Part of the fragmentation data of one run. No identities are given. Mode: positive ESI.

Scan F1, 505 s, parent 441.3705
<pre>
128.9603   0.49
158.9758   1.00
162.1067   0.58
167.1389   0.58
190.0130   0.91
198.0456   0.66
223.1649   0.77
226.9524   0.95
227.1770   0.72
233.0148   0.74
238.9114   0.45
257.9201   0.68
270.8452   0.65
277.2227   0.65
297.7909   0.55
311.1867   0.78
313.9315   0.64
354.2416   0.49
357.9817   0.59
372.1677   0.53
393.3462   0.45
399.7950   0.58
421.3912   0.72
423.2098   0.55
423.3162   0.53
424.3761   0.64
426.3277   0.53
426.3893   0.84
</pre>

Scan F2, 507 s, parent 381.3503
<pre>
77.9477   0.05
91.0531   0.46
95.0802   0.37
97.1029   0.60
141.1672   0.33
145.1009   0.44
148.1217   0.44
179.9747   0.23
181.0644   0.50
186.2042   0.54
245.7878   0.05
250.2049   0.05
251.1429   0.21
255.2137   0.34
314.8517   0.49
363.3011   1.00
379.2152   0.25
379.3159   0.42
381.3492   0.27
</pre>

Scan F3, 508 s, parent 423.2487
<pre>
116.9827   0.64
157.0320   0.80
158.9942   0.80
162.9711   0.76
167.0491   0.86
168.0450   0.68
174.0112   0.71
176.9907   1.00
181.0582   0.76
191.1686   0.56
193.0532   0.77
195.0661   0.63
199.0038   0.64
205.0161   0.67
217.0368   0.59
221.0824   0.59
245.0685   0.68
269.1093   0.56
271.0877   0.59
271.2350   0.64
289.2092   0.80
315.1518   0.56
341.1980   0.83
350.2425   0.85
395.2454   0.64
396.2419   0.59
400.2249   0.68
404.2357   0.77
</pre>

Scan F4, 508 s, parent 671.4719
<pre>
90.9811   0.40
97.1030   0.44
125.0956   0.33
157.1316   0.45
171.0975   0.47
226.1149   0.45
240.8822   0.39
255.1313   0.32
257.1612   0.42
275.2011   0.37
277.1337   0.38
283.2630   0.34
287.1776   0.44
314.2032   0.34
324.8920   0.37
397.2184   0.54
415.2275   1.00
417.2444   0.39
423.3147   0.37
483.3681   0.39
483.4140   0.35
484.3390   0.38
484.3736   0.35
487.2328   0.32
544.2895   0.43
553.3708   0.33
653.4425   0.33
669.4201   0.33
</pre>

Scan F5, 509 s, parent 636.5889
<pre>
95.0842   0.34
135.0723   0.35
155.0998   0.66
199.1160   0.47
201.1210   0.37
201.1492   0.45
219.2094   0.48
237.0318   0.40
245.1588   0.41
265.1764   0.39
269.2481   0.38
281.2491   0.43
283.2635   0.99
284.2406   0.43
284.2665   0.45
297.2769   0.35
309.2806   1.00
310.2841   0.49
319.3085   0.41
329.2305   0.39
353.1952   0.37
411.3974   0.36
465.2182   0.35
559.4244   0.47
629.4639   0.41
629.9378   0.41
633.4266   0.66
636.5881   0.95
</pre>

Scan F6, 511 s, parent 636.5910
<pre>
139.0052   0.57
174.9383   0.33
184.9750   0.43
185.0128   0.50
192.0659   0.35
200.0991   0.29
207.1338   0.38
281.2421   0.33
283.2655   1.00
284.2707   0.71
296.8112   0.30
301.2940   0.29
309.2779   0.74
309.3211   0.30
323.1532   0.34
329.2929   0.43
371.1490   0.29
437.7949   0.36
479.2363   0.30
559.9140   0.30
573.3623   0.30
573.4147   0.49
593.4320   0.43
628.9459   0.44
633.4182   0.34
633.4748   0.34
634.4268   0.39
636.5901   0.56
</pre>

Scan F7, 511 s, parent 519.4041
<pre>
81.0280   0.31
101.0885   0.48
115.1134   0.63
117.0924   0.39
171.1361   1.00
173.1575   0.31
203.1647   0.47
216.9170   0.65
228.1344   0.34
229.2135   0.32
249.2032   0.34
269.7085   0.45
272.1888   0.58
289.2399   0.36
291.2095   0.48
307.2966   0.42
324.8994   0.30
332.8050   0.39
363.1463   0.51
406.2810   0.42
437.3334   0.41
449.3344   0.30
450.3326   0.31
489.3594   0.50
495.1416   0.32
498.8687   0.46
505.3946   0.34
517.3538   0.68
</pre>

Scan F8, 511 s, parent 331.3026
<pre>
80.9439   0.36
89.0592   0.64
95.0145   0.40
99.0620   0.79
128.9470   0.33
131.0868   0.51
135.0585   0.40
137.1341   0.69
149.0567   1.00
149.0791   0.46
150.0662   0.40
151.1372   0.32
162.9180   0.55
163.9116   0.36
166.9953   0.37
171.9798   0.29
173.0895   0.34
185.1778   0.05
193.1004   0.57
202.8814   0.35
246.9145   0.43
251.2630   0.30
260.1411   0.37
310.7878   0.43
316.0526   0.39
318.9146   0.26
329.2929   0.37
331.3017   0.73
</pre>

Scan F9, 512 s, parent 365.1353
<pre>
85.0989   0.33
99.0976   0.15
123.1070   0.26
135.0678   0.38
184.8869   0.38
226.9529   0.25
226.9828   0.49
295.1081   0.33
321.8787   0.38
322.9210   0.30
347.2689   0.26
347.3173   0.24
362.3550   0.04
365.1326   1.00
</pre>

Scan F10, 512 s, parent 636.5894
<pre>
125.0535   0.22
193.1308   0.20
219.2097   0.22
249.1468   0.17
255.2300   0.16
268.1047   0.23
283.2611   0.32
284.2767   0.46
285.8588   0.18
286.2892   0.23
289.9063   0.18
291.2652   0.18
300.2873   0.18
308.2661   0.17
309.2794   0.52
311.3031   0.42
323.2462   0.17
329.1414   0.18
331.3125   0.23
439.3437   0.20
486.8516   0.21
489.3022   0.16
535.4816   0.17
546.6346   0.22
549.8743   0.17
598.4159   0.25
633.4577   0.17
636.5945   1.00
</pre>

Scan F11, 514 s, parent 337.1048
<pre>
81.9683   0.06
160.9093   0.41
218.8651   0.75
227.0754   0.34
239.8004   0.06
239.8805   0.35
269.2709   0.40
274.2652   0.40
286.7835   0.55
337.1052   1.00
</pre>

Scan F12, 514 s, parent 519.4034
<pre>
81.0315   0.57
90.9772   0.67
115.1095   1.00
117.0869   0.69
117.1007   0.68
171.1359   0.76
173.1543   0.83
174.1528   0.67
182.8988   0.66
219.1682   0.62
231.1949   0.62
233.1699   0.50
245.1898   0.54
254.1415   0.52
269.2024   0.64
285.2538   0.65
288.0001   0.68
313.2735   0.52
314.8659   0.49
339.2362   0.65
368.9498   0.49
381.3248   0.52
401.0245   0.54
439.3431   0.54
477.1839   0.51
510.8969   0.58
513.3531   0.57
517.3811   0.56
</pre>

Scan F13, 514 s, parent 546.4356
<pre>
102.0661   0.58
133.0857   0.98
153.0935   0.53
168.1016   0.58
183.0467   0.54
189.1102   0.52
217.1188   0.86
221.1444   0.64
225.1056   0.41
227.1283   0.64
257.2312   0.60
285.2538   0.83
287.1640   0.55
341.2750   0.57
341.3072   0.47
342.3280   0.57
350.8826   0.46
355.2791   0.75
392.7318   0.65
408.8530   0.53
500.6768   0.45
509.1101   0.50
509.3927   0.47
511.4045   1.00
512.4022   0.75
513.4027   0.41
527.9770   0.52
544.4285   0.56
</pre>

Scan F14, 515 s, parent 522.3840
<pre>
83.0211   0.37
101.0945   0.33
105.0704   0.46
115.1093   1.00
158.9636   0.37
173.1496   0.28
204.9764   0.46
208.9028   0.39
226.9618   0.46
233.1610   0.33
252.8757   0.41
281.1560   0.47
283.9495   0.36
337.2622   0.34
381.3234   0.28
382.3190   0.37
382.3578   0.26
383.3147   0.39
385.1695   0.37
387.7723   0.26
443.3109   0.37
466.3512   0.25
473.9980   0.38
485.3876   0.28
503.3453   0.30
519.3809   0.30
520.3769   0.25
520.5583   0.49
</pre>

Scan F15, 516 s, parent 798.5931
<pre>
145.0892   0.31
163.0703   0.45
171.1492   0.55
177.1169   0.45
184.8885   0.30
189.1567   0.40
199.1698   1.00
200.1725   0.35
227.2016   0.87
228.2073   0.45
255.2313   0.31
283.2667   0.39
287.2150   0.31
323.0425   0.34
389.3242   0.35
407.2233   0.36
417.3018   0.38
437.3792   0.35
488.0280   0.30
493.3430   0.31
507.3004   0.30
592.3237   0.29
795.1351   0.33
795.3426   0.30
795.5500   0.30
796.5708   0.32
796.6943   0.30
798.5893   0.96
</pre>

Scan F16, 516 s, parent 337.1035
<pre>
85.1044   0.48
111.0755   0.41
143.8872   0.69
178.9737   0.51
266.1922   0.38
266.7134   0.41
267.0869   0.51
276.8792   0.53
278.1277   0.53
294.9170   0.29
311.2646   0.43
321.3191   0.53
335.3048   0.37
337.1036   1.00
</pre>

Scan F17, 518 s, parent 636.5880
<pre>
89.0588   0.29
97.0698   0.25
107.0892   0.30
127.1138   0.25
131.0822   0.23
168.1147   0.40
203.1448   0.23
211.0979   0.28
226.9439   0.27
252.8821   0.30
281.2475   0.41
283.2610   0.85
284.2725   0.35
309.2807   0.86
310.2786   0.62
339.2719   0.29
369.0533   0.22
374.8347   0.23
540.9420   0.24
556.9075   0.24
596.1275   0.22
599.4164   0.34
612.3899   0.27
618.3370   0.29
633.4375   0.25
634.4468   0.24
634.5632   0.29
636.5898   1.00
</pre>

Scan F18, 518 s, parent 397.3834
<pre>
105.0704   0.33
133.1042   0.35
135.1140   0.80
139.9983   0.25
142.1683   0.26
147.1196   0.26
149.1374   0.44
176.9634   0.41
177.9750   0.25
189.0117   0.37
211.0286   0.46
216.1739   0.36
217.1864   0.34
229.1955   0.31
235.2389   0.34
256.9001   0.29
278.0148   0.38
284.8178   0.28
296.3559   0.25
299.2856   0.26
310.2833   0.30
311.0787   0.47
311.2891   0.31
331.2148   0.26
361.2811   0.24
381.3207   0.35
395.2418   0.24
397.3879   1.00
</pre>

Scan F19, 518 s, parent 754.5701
<pre>
89.0565   0.35
111.1174   0.27
117.0924   0.24
123.0784   0.23
127.1451   0.23
133.0853   0.68
199.1357   0.28
199.1696   1.00
200.1750   0.21
207.8296   0.23
227.2012   0.89
233.1398   0.25
253.2932   0.22
256.2250   0.27
269.2398   0.23
311.3241   0.24
313.7279   0.23
339.3318   0.21
365.1341   0.31
369.3735   0.36
580.7785   0.21
582.5284   0.25
617.4180   0.23
717.4476   0.23
737.5248   0.31
739.5328   0.25
751.6092   0.24
752.6702   0.69
</pre>

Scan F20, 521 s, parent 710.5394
<pre>
83.0519   0.18
111.0797   0.20
133.0996   0.21
139.0755   0.18
139.1130   0.18
172.1388   0.16
199.1708   0.77
227.1973   1.00
255.2306   0.73
309.2826   0.21
311.3031   0.21
312.2895   0.18
345.1128   0.21
403.3212   0.22
417.2813   0.17
427.3471   0.18
500.3127   0.17
519.3390   0.17
569.2522   0.22
578.4615   0.20
596.7344   0.18
607.3824   0.18
631.4261   0.19
693.5172   0.43
693.5562   0.21
702.4109   0.19
708.4911   0.20
710.5361   0.47
</pre>

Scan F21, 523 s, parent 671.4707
<pre>
107.0894   0.10
117.0969   0.09
141.0613   0.08
172.1443   0.09
196.1262   0.09
226.9771   0.09
227.1928   0.09
228.2097   0.08
279.1534   0.07
295.2553   0.11
310.2907   0.08
325.2690   0.09
363.2150   0.10
385.2325   0.07
417.2534   0.08
444.2454   0.07
471.4054   0.15
499.3445   0.09
503.2836   0.09
512.8681   0.09
601.4452   0.07
625.1386   0.07
634.5829   0.08
664.4572   0.13
667.8229   0.09
668.5063   0.07
669.5548   0.08
671.4635   1.00
</pre>

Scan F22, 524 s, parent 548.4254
<pre>
97.0973   0.33
115.1098   1.00
115.9574   0.26
116.1416   0.24
117.0914   0.76
125.0736   0.37
148.9386   0.32
173.0950   0.27
173.1530   0.23
174.1165   0.28
185.1294   0.38
211.0491   0.28
229.1898   0.28
241.2006   0.34
245.2278   0.27
269.7154   0.29
270.2119   0.24
293.1719   0.30
295.0914   0.27
298.7463   0.29
328.7560   0.29
371.2436   0.27
389.2853   0.29
417.8628   0.31
436.7770   0.23
527.9993   0.25
539.8941   0.24
542.3908   0.44
</pre>

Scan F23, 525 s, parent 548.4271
<pre>
97.1012   0.49
115.0728   0.39
115.1106   0.88
118.0842   0.40
137.1366   0.39
159.0841   0.38
173.1524   0.97
175.1219   0.40
175.1363   0.39
184.8913   0.43
189.1431   0.43
214.1542   0.50
232.1952   0.38
240.3029   0.36
243.1728   0.48
269.7177   0.45
289.2295   0.45
298.7359   0.83
299.2446   0.36
368.2635   0.38
414.2780   0.36
427.2941   0.47
455.2229   0.40
463.3557   0.36
502.4231   0.37
539.9026   1.00
542.9185   0.38
543.3772   0.36
</pre>

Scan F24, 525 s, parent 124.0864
<pre>
123.0886   0.37
123.9600   0.25
124.0343   0.36
124.0876   1.00
124.1106   0.24
</pre>

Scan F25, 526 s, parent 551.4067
<pre>
81.0298   0.28
95.0067   0.30
115.1113   0.71
134.0968   0.36
173.1526   1.00
184.8884   0.28
187.1496   0.31
191.1440   0.28
214.1540   0.64
231.1937   0.50
233.1675   0.30
241.2064   0.27
243.1746   0.30
260.2340   0.25
270.2212   0.26
272.1902   0.30
301.7116   0.43
327.7543   0.29
424.3155   0.26
463.3552   0.50
481.2619   0.25
528.0095   0.27
535.4630   0.34
537.0190   0.33
539.4910   0.29
539.9205   0.28
548.4651   0.31
549.4598   0.30
</pre>

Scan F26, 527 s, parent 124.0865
<pre>
123.9665   0.14
124.0353   0.16
124.0869   1.00
</pre>

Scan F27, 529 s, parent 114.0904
<pre>
113.0738   0.31
114.0904   1.00
</pre>

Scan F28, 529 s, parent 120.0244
<pre>
98.9611   0.23
99.5117   0.47
108.5155   1.00
117.5252   0.48
</pre>

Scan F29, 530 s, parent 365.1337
<pre>
90.9765   0.21
158.9609   0.21
179.0957   0.16
182.8934   0.19
184.8882   0.12
189.2029   0.02
226.9556   0.17
252.8861   0.22
256.7181   0.08
258.1407   0.14
264.1285   0.25
295.0974   0.21
327.2287   0.15
329.0580   0.02
335.1514   0.21
338.7567   0.21
344.1565   0.24
345.8328   0.17
362.9186   0.05
365.1368   1.00
</pre>

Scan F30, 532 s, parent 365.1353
<pre>
102.0219   0.21
158.9609   0.10
182.8961   0.04
205.0246   0.18
221.0764   0.05
226.9555   0.15
242.8453   0.17
252.8817   0.17
254.8692   0.21
267.2554   0.09
270.8880   0.20
296.0954   0.16
296.8587   0.14
297.1499   0.16
298.8830   0.16
319.0420   0.12
320.8768   0.20
334.3148   0.14
347.1723   0.21
347.3279   0.22
353.4042   0.11
363.2443   0.09
365.1352   1.00
</pre>

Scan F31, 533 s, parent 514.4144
<pre>
101.0606   0.42
113.0558   0.44
172.1181   0.33
185.8820   0.37
239.2010   0.28
241.0369   0.23
243.8350   0.30
245.2495   0.31
295.2039   0.29
329.2499   0.22
341.2132   0.31
358.2574   0.40
360.8885   0.26
371.2413   0.26
378.9335   0.23
398.7951   0.21
400.7347   0.28
420.0680   0.35
436.3573   0.23
439.7316   0.23
444.8680   0.23
453.3543   0.27
495.3809   0.23
497.3074   0.29
497.3783   0.23
501.2029   0.31
512.2872   0.26
514.4144   1.00
</pre>

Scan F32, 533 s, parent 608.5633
<pre>
133.0997   0.33
146.1640   0.30
214.1446   0.36
216.9142   0.32
220.0878   0.33
227.1298   0.29
239.1764   0.32
249.1564   0.26
255.2264   1.00
256.2411   0.54
277.1308   0.25
281.2478   1.00
282.2424   0.28
283.2617   0.73
297.0889   0.24
309.2790   0.51
311.2999   0.26
312.3459   0.25
313.2693   0.25
403.3336   0.26
429.3553   0.28
451.3418   0.25
526.9736   0.26
573.4294   0.28
575.6880   0.28
593.6407   0.30
606.3496   0.23
608.5565   0.80
</pre>

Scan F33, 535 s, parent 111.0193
<pre>
87.9986   0.53
89.0017   1.00
92.9476   0.31
98.0084   0.49
98.0732   0.21
100.0120   0.45
100.9725   0.11
106.0180   0.76
108.9860   0.07
109.0185   0.47
109.1417   0.20
</pre>

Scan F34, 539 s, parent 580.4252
<pre>
81.0299   0.19
101.0985   0.26
115.1117   1.00
116.1158   0.19
117.0948   0.28
123.1248   0.27
125.0380   0.25
155.0605   0.33
157.1269   0.30
173.1532   0.35
174.1531   0.24
175.1330   0.24
183.2138   0.22
190.9024   0.20
214.1546   0.23
215.1552   0.23
243.1758   0.45
267.1487   0.21
272.1880   0.20
273.1705   0.19
299.7434   0.20
368.2711   0.20
410.7532   0.21
503.3615   0.23
560.5021   0.26
568.9206   0.33
571.4044   0.19
578.4117   0.21
</pre>

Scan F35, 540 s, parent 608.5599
<pre>
107.9625   0.33
124.0817   0.30
156.0373   0.25
183.0631   0.26
199.1190   0.23
227.9304   0.34
230.0753   0.25
235.1719   0.33
253.2175   0.26
255.2280   0.69
256.2311   0.27
272.8618   0.22
276.8925   0.25
281.2452   0.32
283.2561   1.00
284.2699   0.24
309.2748   0.70
310.2746   0.26
365.8032   0.26
420.7934   0.25
423.3541   0.41
432.1690   0.27
433.3063   0.24
470.7924   0.25
509.5552   0.30
606.4954   0.39
606.5627   0.24
608.5585   0.62
</pre>

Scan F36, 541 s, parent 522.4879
<pre>
80.9493   0.49
89.0573   0.68
96.9171   0.45
132.9832   0.55
184.8993   0.49
197.9145   0.45
226.9409   0.68
236.0323   0.51
239.1731   0.41
249.2377   0.49
250.2179   0.53
252.8758   0.53
254.2432   0.54
281.2594   0.96
283.2632   0.53
284.2507   0.57
285.2675   0.45
286.2622   0.44
298.2741   1.00
308.8423   0.66
315.7770   0.57
381.3273   0.61
422.1685   0.53
479.3907   0.42
481.3405   0.56
504.4895   0.46
522.4811   0.47
522.4896   0.96
</pre>

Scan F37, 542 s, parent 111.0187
<pre>
88.0000   0.45
94.9002   0.37
97.0078   0.43
98.0063   0.46
98.9750   0.31
100.0162   0.49
102.1305   0.47
103.0931   0.16
106.0165   1.00
107.0131   0.42
109.0193   0.54
111.0189   0.49
</pre>

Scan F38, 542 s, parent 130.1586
<pre>
99.9862   0.04
101.1325   0.15
130.1573   1.00
</pre>

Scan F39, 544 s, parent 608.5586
<pre>
101.0925   0.44
160.9903   0.40
200.9437   0.49
206.9222   0.43
214.1532   0.51
221.9111   0.41
233.1686   0.39
255.2291   0.62
257.2444   0.42
269.2452   0.40
269.7282   0.57
281.2456   0.69
283.2625   1.00
306.8961   0.42
309.2743   0.59
311.2857   0.68
353.2778   0.46
359.2513   0.43
372.3182   0.40
423.3671   0.43
437.9532   0.43
440.3318   0.41
442.8048   0.39
477.3409   0.46
559.4956   0.57
567.4705   0.40
600.4407   0.47
606.5011   0.40
</pre>

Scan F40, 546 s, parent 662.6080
<pre>
140.0690   0.14
177.1302   0.15
200.9551   0.13
241.8122   0.18
252.8697   0.18
255.2334   0.14
270.2608   0.14
309.2792   1.00
309.3249   0.17
310.2884   0.46
311.2788   0.14
312.2933   0.18
336.1428   0.14
438.7817   0.15
457.2908   0.15
476.8072   0.17
495.0757   0.12
495.2688   0.23
550.1451   0.18
564.3654   0.15
564.4063   0.16
580.9228   0.16
602.7474   0.13
606.5651   0.14
613.9115   0.16
660.5426   0.13
660.5835   0.15
662.6055   0.60
</pre>

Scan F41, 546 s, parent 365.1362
<pre>
101.0606   0.20
103.0709   0.32
107.9675   0.24
130.9959   0.13
134.0786   0.21
151.0996   0.37
155.0036   0.24
158.9588   0.22
184.8847   0.20
185.8956   0.20
226.9454   0.22
226.9710   0.22
227.9424   0.23
228.9610   0.24
238.2059   0.24
239.2410   0.09
250.0012   0.33
252.8918   0.22
253.8791   0.24
267.1813   0.28
271.2585   0.21
279.0735   0.21
284.2916   0.21
320.8598   0.21
338.8818   0.23
347.3028   0.21
360.8622   0.22
365.1333   1.00
</pre>

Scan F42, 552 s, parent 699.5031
<pre>
101.0607   0.04
175.1307   0.03
185.0809   0.04
190.9082   0.04
202.0475   0.03
226.9489   0.04
227.2031   0.06
228.2040   0.07
239.1583   0.04
250.8636   0.04
253.1736   0.05
283.7058   0.05
284.8152   0.04
289.8833   0.03
305.2412   0.05
355.2916   0.06
362.9237   0.04
425.3205   0.04
428.8165   0.04
499.3264   0.04
501.3550   0.05
551.7090   0.04
563.4714   0.04
649.4931   0.04
694.4325   0.04
697.5647   0.05
697.7945   0.04
699.5010   1.00
</pre>

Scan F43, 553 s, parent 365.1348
<pre>
82.9434   0.34
142.9519   0.06
158.9574   0.54
159.9682   0.43
184.8970   0.33
226.9489   0.45
241.9177   0.56
269.8561   0.30
275.7662   0.06
284.9863   0.45
301.2671   0.32
320.8674   0.48
321.2770   0.56
347.3181   0.48
357.7765   0.44
363.1510   0.30
365.1360   1.00
</pre>

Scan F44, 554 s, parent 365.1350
<pre>
98.9849   0.36
158.9662   0.39
184.8874   1.00
196.8645   0.24
206.9222   0.09
226.9526   0.47
243.1029   0.46
252.8722   0.33
277.9189   0.62
296.8628   0.38
315.2687   0.54
320.8917   0.40
321.1446   0.16
348.2963   0.38
363.2261   0.31
363.3398   0.34
</pre>

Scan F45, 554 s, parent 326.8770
<pre>
90.9755   0.31
129.8244   0.33
139.9890   0.27
158.9638   1.00
162.9054   0.44
180.9177   0.32
189.0419   0.72
196.0509   0.05
205.8855   0.37
210.8815   0.42
232.8699   0.34
263.8868   0.32
265.0247   0.30
270.0712   0.53
273.1442   0.19
279.8976   0.29
281.9301   0.43
304.1788   0.45
308.2139   0.37
309.2234   0.31
325.1685   0.31
325.2652   0.40
</pre>

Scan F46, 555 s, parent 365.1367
<pre>
90.9812   0.65
107.0810   0.68
134.0877   0.41
140.0666   0.79
151.1030   0.59
157.9777   0.79
184.8858   0.57
216.9229   0.49
227.9003   0.82
227.9453   0.63
252.8517   0.74
252.8755   0.84
266.1747   1.00
294.9340   0.49
303.2987   0.59
336.0842   0.09
336.9229   0.44
345.2347   0.57
349.2948   0.69
356.4046   0.09
360.3447   0.29
363.2600   0.43
</pre>

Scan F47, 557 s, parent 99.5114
<pre>
97.0132   1.00
99.5079   0.67
</pre>

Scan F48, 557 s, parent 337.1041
<pre>
132.9875   0.40
226.9144   0.32
251.0524   0.32
252.8837   0.44
269.8690   0.61
289.8629   0.31
320.2942   0.18
335.2581   0.52
337.1049   1.00
</pre>

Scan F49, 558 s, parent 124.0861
<pre>
123.0961   0.06
123.9644   0.13
124.0873   1.00
124.3077   0.05
</pre>

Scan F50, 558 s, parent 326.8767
<pre>
86.0976   0.25
87.9726   0.31
90.9746   0.87
92.9812   0.36
158.9625   1.00
160.9071   0.20
191.9035   0.22
202.8645   0.31
233.8994   0.24
243.8846   0.19
258.1252   0.15
261.9334   0.18
275.1949   0.26
279.9010   0.24
286.9019   0.38
311.1876   0.23
322.0644   0.14
325.2724   0.41
</pre>

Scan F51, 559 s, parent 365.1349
<pre>
89.0555   0.24
90.9736   0.32
97.1031   0.42
149.0234   0.19
151.1030   0.30
158.9712   0.24
179.0907   0.29
184.8858   0.10
206.9079   0.27
213.2233   0.24
226.9624   0.25
227.9543   0.16
228.9458   0.11
237.2586   0.16
251.9158   0.03
264.9340   0.30
284.2982   0.25
295.9420   0.17
298.8540   0.28
320.8524   0.18
330.8243   0.26
334.7772   0.23
347.3211   0.32
365.1371   1.00
</pre>

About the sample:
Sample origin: Homo sapiens
Instrument: maXis
Study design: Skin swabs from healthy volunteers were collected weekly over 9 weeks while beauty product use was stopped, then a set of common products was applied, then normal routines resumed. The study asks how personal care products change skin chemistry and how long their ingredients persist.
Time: week 9
Treatment: personal products resumed
Clinical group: healthy
Method: C18 positive ESI, maXis Q-TOF
Material: skin swab, Foot
Data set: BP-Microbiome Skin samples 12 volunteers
